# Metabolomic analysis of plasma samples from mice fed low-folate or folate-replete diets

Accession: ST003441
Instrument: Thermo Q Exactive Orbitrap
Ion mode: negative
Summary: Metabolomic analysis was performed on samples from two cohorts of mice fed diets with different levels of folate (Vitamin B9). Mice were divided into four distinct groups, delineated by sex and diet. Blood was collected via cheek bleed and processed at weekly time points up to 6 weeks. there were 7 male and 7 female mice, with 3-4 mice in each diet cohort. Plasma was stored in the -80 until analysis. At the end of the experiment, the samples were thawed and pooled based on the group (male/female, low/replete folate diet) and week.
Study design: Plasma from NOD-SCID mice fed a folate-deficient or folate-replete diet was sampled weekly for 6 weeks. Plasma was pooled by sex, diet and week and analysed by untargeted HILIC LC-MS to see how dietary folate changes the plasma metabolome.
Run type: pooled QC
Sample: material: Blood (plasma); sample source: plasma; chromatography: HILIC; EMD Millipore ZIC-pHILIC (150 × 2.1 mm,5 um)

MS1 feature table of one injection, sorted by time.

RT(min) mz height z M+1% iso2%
10.32 166.015 2.4e5 - - -
10.32 122.025 1.5e5 - - -
10.32 256.094 1.1e5 - - -
10.32 210.932 1.0e5 - - -
10.32 648.202 4.7e4 - - -
10.32 441.961 3.5e4 - - -
10.34 112.041 2.4e5 - - -
10.34 286.913 1.5e5 - - -
10.34 318.069 8.8e4 - - -
10.34 232.011 8.7e4 - - -
10.34 103.004 6.5e4 - - -
10.34 296.039 5.3e4 - - -
10.34 467.142 5.2e4 - - -
10.34 377.205 3.6e4 - - -
10.34 192.019 3.5e4 - - -
10.36 173.958 4.1e5 1 13 -
10.36 121.030 3.6e5 - - -
10.36 193.036 3.5e5 1 9 -
10.36 203.068 2.7e5 - - -
10.36 185.057 2.3e5 - - -
10.36 210.029 1.6e5 - - -
10.36 357.105 1.3e5 - - -
10.36 141.067 5.7e4 - - -
10.38 303.132 4.6e5 1 12 -
10.38 175.025 4.0e5 1 7 -
10.38 95.980 2.7e5 - - -
10.38 174.955 2.5e5 - - -
10.38 336.899 2.1e5 1 25 -
10.38 233.925 1.7e5 - - -
10.38 251.004 1.4e5 - - -
10.38 234.922 1.3e5 - - -
10.38 133.015 1.1e5 - - -
10.38 225.050 7.2e4 - - -
10.38 325.114 5.2e4 - - -
10.38 396.866 4.6e4 - - -
10.38 235.954 4.2e4 - - -
10.38 398.974 4.1e4 - - -
10.38 294.889 3.9e4 - - -
10.40 292.892 2.9e5 - - -
10.40 222.008 1.9e5 - - -
10.40 328.982 8.8e4 - - -
10.40 243.099 5.4e4 - - -
10.40 94.984 4.1e4 - - -
10.40 250.008 3.8e4 - - -
10.42 194.906 3.8e5 - - -
10.42 155.947 1.9e5 1 15 -
10.42 156.944 1.5e5 - - -
10.42 293.892 7.8e4 - - -
10.42 370.870 6.5e4 - - -
10.42 222.916 5.9e4 - - -
10.42 311.902 4.0e4 - - -
10.44 310.903 1.9e5 - - -
10.44 198.955 1.7e5 - - -
10.44 162.961 1.3e5 - - -
10.44 276.932 8.8e4 - - -
10.44 100.986 8.3e4 - - -
10.44 272.884 7.8e4 - - -
10.44 156.955 6.0e4 - - -
10.44 220.937 4.5e4 - - -
10.44 259.921 4.4e4 - - -
10.46 203.835 1.8e5 - - -
10.46 260.024 8.6e4 - - -
10.46 228.932 8.1e4 - - -
10.46 313.932 4.5e4 - - -
10.46 168.991 4.1e4 - - -
10.46 206.951 3.8e4 - - -
10.46 136.041 3.6e4 - - -
10.48 358.882 9.9e4 1 26 16
10.48 122.968 9.9e4 - - -
10.48 134.973 8.5e4 - - -
10.48 258.039 5.5e4 - - -
10.48 335.903 5.4e4 - - -
10.48 134.961 4.1e4 - - -
10.48 246.930 4.0e4 - - -
10.50 258.921 2.5e5 - - -
10.50 298.914 1.0e5 - - -
10.50 188.940 6.9e4 - - -
10.50 204.914 6.7e4 - - -
10.50 257.925 6.5e4 - - -
10.50 280.904 6.3e4 - - -
10.50 206.047 6.3e4 - - -
10.50 408.993 5.9e4 - - -
10.50 320.896 5.5e4 - - -
10.50 244.906 3.9e4 - - -
10.50 77.970 3.9e4 - - -
10.52 179.057 1.5e5 - - -
10.52 194.940 1.4e5 - - -
10.52 468.960 8.5e4 1 23 -
10.52 188.987 6.9e4 - - -
10.52 180.959 6.0e4 - - -
10.52 140.979 5.3e4 - - -
10.52 140.966 4.1e4 - - -
10.52 114.902 3.6e4 - - -
10.54 390.982 3.6e5 1 14 -
10.54 85.030 2.9e5 - - -
10.54 442.963 2.3e5 1 21 -
10.54 253.051 1.5e5 - - -
10.54 284.975 1.0e5 - - -
10.54 71.014 9.2e4 - - -
10.54 520.941 9.0e4 1 28 -
10.54 389.986 8.4e4 - - -
10.54 152.981 7.8e4 - - -
10.54 364.986 6.5e4 - - -
10.54 460.974 6.0e4 - - -
10.56 209.031 4.5e5 1 7 -
10.56 111.009 3.7e5 1 6 -
10.56 83.014 1.1e5 - - -
10.56 231.052 7.3e4 - - -
10.56 313.005 5.2e4 - - -
10.56 206.997 4.3e4 - - -
10.56 130.999 4.3e4 - - -
10.56 94.984 4.0e4 - - -
10.56 116.960 3.6e4 - - -
10.58 99.009 2.7e5 - - -
10.58 294.994 7.4e4 - - -
10.60 260.999 3.0e5 1 10 9
10.60 233.078 2.9e5 1 10 -
10.60 282.108 1.1e5 - - -
10.60 255.060 6.7e4 - - -
10.60 307.152 6.6e4 - - -
10.60 406.903 6.3e4 - - -
10.60 221.183 4.5e4 - - -
10.62 260.126 3.7e5 1 15 -
10.62 194.869 1.1e5 - - -
10.62 265.006 8.6e4 - - -
10.62 300.992 5.5e4 - - -
10.62 197.958 4.8e4 - - -
10.62 193.024 3.7e4 - - -
10.64 243.024 3.4e5 - - -
10.64 117.020 2.2e5 - - -
10.64 205.833 1.7e5 - - -
10.64 120.013 1.1e5 - - -
10.64 145.062 5.1e4 - - -
10.64 74.994 4.5e4 - - -
10.66 396.958 1.5e5 1 21 -
10.66 269.013 8.2e4 - - -
10.66 474.935 4.7e4 - - -
10.68 247.031 3.5e5 - - -
10.68 140.012 2.1e5 - - -
10.68 206.989 1.1e5 - - -
10.68 343.981 8.3e4 - - -
10.68 124.020 5.3e4 - - -
10.68 101.021 5.1e4 - - -
10.68 100.041 4.5e4 - - -
10.68 245.020 4.5e4 - - -
10.68 242.913 4.3e4 - - -
10.68 151.985 4.2e4 - - -
10.68 404.944 3.5e4 - - -
10.68 172.026 3.5e4 - - -
10.69 344.977 3.1e5 1 12 7
10.69 166.997 3.0e5 - - -
10.69 105.038 2.2e5 - - -
10.69 313.018 6.3e4 - - -
10.69 266.999 4.8e4 - - -
10.69 103.029 4.6e4 - - -
10.69 182.971 4.4e4 - - -
10.69 272.961 4.0e4 - - -
10.69 318.980 3.6e4 - - -
10.71 102.028 2.7e5 - - -
10.71 296.123 9.9e4 - - -
10.71 422.954 8.5e4 - - -
10.71 326.966 6.7e4 - - -
10.71 101.028 5.0e4 - - -
10.71 328.926 4.1e4 - - -
10.71 378.085 3.5e4 - - -
10.73 107.934 9.6e4 - - -
10.73 503.163 4.2e4 - - -
10.75 274.141 4.0e5 1 15 -
10.75 264.974 7.8e4 - - -
10.75 145.019 6.5e4 - - -
10.75 224.916 3.8e4 - - -
10.75 500.932 3.6e4 - - -
10.77 260.089 1.6e5 - - -
10.77 372.972 1.4e5 - - -
10.77 239.035 1.1e5 - - -
10.77 201.052 1.1e5 - - -
10.77 450.949 7.1e4 - - -
10.77 196.929 7.0e4 - - -
10.77 335.063 6.1e4 - - -
10.77 371.975 4.2e4 - - -
10.77 219.063 3.9e4 - - -
10.79 312.892 4.0e5 - - -
10.79 284.948 1.9e5 - - -
10.79 330.903 1.5e5 - - -
10.79 259.013 1.5e5 - - -
10.79 390.869 1.2e5 - - -
10.79 294.881 1.1e5 - - -
10.79 372.859 6.7e4 - - -
10.79 274.003 6.0e4 - - -
10.79 236.910 5.2e4 - - -
10.79 372.119 4.5e4 - - -
10.79 408.880 4.5e4 - - -
10.79 217.120 4.4e4 - - -
10.79 325.079 3.7e4 - - -
10.81 229.012 2.7e5 - - -
10.81 330.954 1.5e5 - - -
10.81 235.914 6.9e4 - - -
10.81 313.891 6.6e4 - - -
10.81 366.975 5.2e4 - - -
10.81 167.998 5.2e4 - - -
10.81 323.063 5.1e4 - - -
10.81 289.039 4.1e4 - - -
10.81 336.994 4.0e4 - - -
10.81 278.921 3.7e4 - - -
10.83 298.025 1.2e5 - - -
10.83 288.997 9.9e4 - - -
10.83 261.029 9.4e4 - - -
10.83 207.015 7.3e4 - - -
10.83 307.008 6.7e4 - - -
10.83 326.990 6.1e4 - - -
10.83 332.892 5.7e4 - - -
10.83 355.089 4.8e4 - - -
10.83 135.945 4.5e4 - - -
10.83 374.961 4.0e4 - - -
10.83 434.815 3.9e4 - - -
10.85 103.004 2.1e5 - - -
10.85 454.840 1.9e5 - - -
10.85 376.837 6.0e4 - - -
10.85 256.918 5.6e4 - - -
10.85 238.900 5.4e4 - - -
10.85 410.920 4.6e4 - - -
10.85 296.983 4.1e4 - - -
10.85 438.854 4.1e4 - - -
10.87 193.036 3.9e5 1 7 -
10.87 394.847 3.7e5 1 12 8
10.87 296.870 2.7e5 - - -
10.87 139.007 2.7e5 - - -
10.87 315.880 8.8e4 - - -
10.87 232.903 7.2e4 - - -
10.87 632.785 5.7e4 - - -
10.87 436.804 5.0e4 - - -
10.87 302.053 4.1e4 - - -
10.87 316.035 4.0e4 - - -
10.87 291.013 3.8e4 - - -
10.89 412.883 3.8e5 - - -
10.89 198.918 3.6e5 - - -
10.89 333.060 2.7e5 - - -
10.89 259.023 2.7e5 - - -
10.89 255.913 1.2e5 - - -
10.89 458.854 8.9e4 - - -
10.89 357.000 7.8e4 - - -
10.89 280.910 7.3e4 - - -
10.89 454.814 7.1e4 - - -
10.89 610.803 7.0e4 - - -
10.89 296.896 6.6e4 - - -
10.89 510.861 6.2e4 - - -
10.89 197.013 6.0e4 - - -
10.89 518.820 5.8e4 - - -
10.89 265.149 5.2e4 - - -
10.89 406.036 4.6e4 - - -
10.89 504.012 4.4e4 - - -
10.89 572.792 4.3e4 - - -
10.89 526.825 4.1e4 - - -
10.89 352.891 4.0e4 - - -
10.89 554.781 3.9e4 - - -
10.89 398.887 3.8e4 - - -
10.89 652.759 3.8e4 - - -
10.89 224.024 3.6e4 - - -
10.91 158.926 3.8e5 - - -
10.91 196.895 1.8e5 - - -
10.91 532.844 1.3e5 - - -
10.91 196.951 9.0e4 - - -
10.91 178.885 8.1e4 - - -
10.91 378.888 6.8e4 - - -
10.91 390.901 6.5e4 - - -
10.91 654.767 6.2e4 - - -
10.91 630.822 6.0e4 - - -
10.91 556.788 5.6e4 - - -
10.91 316.870 4.4e4 - - -
10.91 167.002 4.3e4 - - -
10.91 285.020 4.1e4 - - -
10.91 652.803 3.6e4 - - -
10.91 552.804 3.6e4 - - -
10.93 474.814 1.9e5 - - -
10.93 436.829 1.9e5 - - -
10.93 412.871 1.3e5 - - -
10.93 221.061 1.2e5 - - -
10.93 237.903 8.6e4 - - -
10.93 178.941 6.7e4 - - -
10.93 277.034 4.6e4 - - -
10.93 534.781 4.4e4 - - -
10.93 330.871 3.8e4 - - -
10.93 432.858 3.7e4 - - -
10.93 480.835 3.7e4 - - -
10.95 534.805 2.0e5 - - -
10.95 163.025 1.7e5 - - -
10.95 168.991 1.4e5 - - -
10.95 256.911 9.4e4 - - -
10.95 467.092 7.8e4 - - -
10.95 554.826 5.0e4 - - -
10.95 576.763 4.2e4 - - -
10.95 428.858 3.9e4 - - -
10.95 299.016 3.5e4 - - -
10.97 71.014 2.0e5 - - -
10.97 434.865 2.0e5 - - -
10.97 360.877 7.9e4 - - -
10.97 330.880 7.5e4 - - -
10.97 318.878 5.8e4 - - -
10.97 315.959 5.6e4 - - -
10.97 574.799 4.4e4 - - -
10.99 72.993 5.4e4 - - -
10.99 230.992 4.3e4 - - -
11.01 238.978 2.9e5 - - -
11.01 254.937 1.9e5 - - -
11.01 321.064 5.6e4 - - -
11.01 496.795 5.3e4 - - -
11.01 386.970 5.2e4 - - -
11.01 308.993 4.9e4 - - -
11.01 418.855 4.0e4 - - -
11.01 428.847 4.0e4 - - -
11.03 316.955 2.8e5 - - -
11.03 336.888 2.4e5 - - -
11.03 275.022 1.6e5 - - -
11.03 272.948 1.3e5 - - -
11.03 252.974 8.7e4 - - -
11.03 237.981 7.9e4 1 26 -
11.03 352.862 4.4e4 - - -
11.03 274.026 4.1e4 - - -
11.03 221.948 4.1e4 - - -
11.05 356.863 2.0e5 - - -
11.05 133.010 2.0e5 - - -
11.05 434.852 6.1e4 - - -
11.05 525.994 4.7e4 - - -
11.05 153.067 3.5e4 - - -
11.07 133.010 1.6e5 - - -
11.07 313.970 9.2e4 - - -
11.07 189.005 6.1e4 - - -
11.07 289.034 4.8e4 - - -
11.09 358.888 1.1e5 - - -
11.09 476.822 7.7e4 - - -
11.09 394.932 5.4e4 - - -
11.11 236.989 4.3e5 - - -
11.11 314.966 3.5e5 1 11 6
11.11 308.058 2.3e5 - - -
11.11 105.020 2.0e5 - - -
11.11 196.867 1.0e5 - - -
11.11 340.877 5.5e4 - - -
11.11 540.802 4.1e4 - - -
11.13 276.896 1.5e5 - - -
11.13 424.050 1.3e5 1 18 -
11.13 235.992 1.1e5 - - -
11.13 392.944 9.2e4 - - -
11.13 434.815 5.1e4 - - -
11.13 183.103 4.3e4 - - -
11.13 436.866 3.8e4 - - -
11.14 392.858 1.2e5 - - -
11.14 316.878 6.5e4 - - -
11.14 456.847 6.5e4 - - -
11.14 416.830 5.3e4 - - -
11.14 136.962 5.1e4 - - -
11.16 374.848 2.0e5 1 18 -
11.18 118.952 1.1e5 - - -
11.18 410.869 3.8e4 - - -
11.18 328.156 3.6e4 - - -
11.20 421.067 1.6e5 - - -
11.20 258.992 1.0e5 - - -
11.20 220.900 8.0e4 - - -
11.20 335.158 7.6e4 - - -
11.20 176.944 6.0e4 - - -
11.20 216.917 4.5e4 - - -
11.20 452.825 3.7e4 - - -
11.20 428.018 3.6e4 - - -
11.22 143.108 3.7e5 - - -
11.22 80.965 2.5e5 - - -
11.22 390.870 2.0e5 1 23 -
11.22 307.152 1.7e5 - - -
11.22 260.911 1.1e5 - - -
11.22 175.947 1.0e5 - - -
11.22 156.937 6.1e4 - - -
11.22 152.928 5.5e4 - - -
11.22 294.907 5.5e4 - - -
11.22 405.129 4.2e4 - - -
11.22 468.847 3.6e4 - - -
11.24 372.859 1.1e5 1 24 -
11.24 260.893 7.3e4 - - -
11.24 356.899 6.7e4 - - -
11.24 278.921 4.8e4 - - -
11.24 293.136 4.6e4 - - -
11.26 187.109 5.0e4 - - -
11.28 294.881 1.9e5 - - -
11.28 313.891 1.1e5 - - -
11.28 338.888 1.1e5 - - -
11.28 396.855 8.4e4 - - -
11.28 230.997 4.8e4 - - -
11.28 217.036 4.7e4 - - -
11.28 380.870 4.6e4 - - -
11.28 176.952 3.9e4 - - -
11.28 358.870 3.7e4 - - -
11.28 332.900 3.5e4 - - -
11.30 261.008 1.5e5 - - -
11.30 439.098 6.6e4 - - -
11.32 289.116 6.9e4 - - -
11.32 229.047 6.7e4 - - -
11.32 232.131 5.5e4 - - -
11.32 346.949 4.7e4 - - -
11.34 132.868 2.1e5 - - -
11.34 152.987 2.0e5 - - -
11.34 310.989 1.5e5 - - -
11.34 328.938 1.4e5 - - -
11.34 203.104 1.1e5 - - -
